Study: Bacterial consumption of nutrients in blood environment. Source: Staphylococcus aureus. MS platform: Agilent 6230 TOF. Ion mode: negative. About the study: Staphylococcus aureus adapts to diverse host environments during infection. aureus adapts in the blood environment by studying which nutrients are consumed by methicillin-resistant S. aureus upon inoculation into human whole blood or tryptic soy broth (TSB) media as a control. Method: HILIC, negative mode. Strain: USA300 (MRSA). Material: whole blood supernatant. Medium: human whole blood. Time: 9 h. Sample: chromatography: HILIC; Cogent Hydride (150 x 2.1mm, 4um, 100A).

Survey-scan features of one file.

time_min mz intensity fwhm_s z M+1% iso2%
5.15 449.267 7.5e3 19 - - -
5.15 746.981 6.1e3 8 - - -
5.17 136.984 2.1e4 18 - - -
5.17 461.335 1.6e4 23 - - -
5.17 639.983 9.6e3 12 - - -
5.17 436.022 9.6e3 13 - - -
5.17 368.033 9.2e3 8 - - -
5.17 571.997 8.9e3 13 - - -
5.17 723.965 7.9e3 13 - - -
5.17 655.977 7.8e3 13 - - -
5.17 156.057 7.1e3 15 - - -
5.17 865.538 6.6e3 5 - - -
5.17 580.866 6.5e3 45 - - -
5.19 250.128 1.6e4 20 - - -
5.19 218.956 1.2e4 4 - - -
5.19 126.055 1.2e4 20 - - -
5.19 707.969 1.1e4 12 - - -
5.19 176.087 9.7e3 20 - - -
5.20 306.919 1.2e4 25 - - -
5.20 238.029 1.2e4 16 - - -
5.20 240.086 1.1e4 18 - - -
5.20 211.081 1.1e4 13 - - -
5.20 775.959 9.3e3 10 - - -
5.20 170.077 6.1e3 14 - - -
5.22 578.868 1.5e4 113 - - -
5.22 515.388 8.2e3 51 - - -
5.22 512.879 6.3e3 30 - - -
5.24 442.894 1.4e4 28 - - -
5.24 510.881 1.3e4 39 - - -
5.24 57.976 9.2e3 37 - - -
5.24 182.987 7.9e3 6 - - -
5.24 419.994 7.2e3 19 - - -
5.24 809.950 7.0e3 11 - - -
5.25 124.987 7.0e3 19 - - -
5.27 352.009 7.7e3 17 - - -
5.27 643.935 6.9e3 14 - - -
5.27 711.927 6.8e3 11 - - -
5.27 691.940 6.5e3 12 - - -
5.27 487.980 6.3e3 14 - - -
5.27 605.991 6.1e3 13 - - -
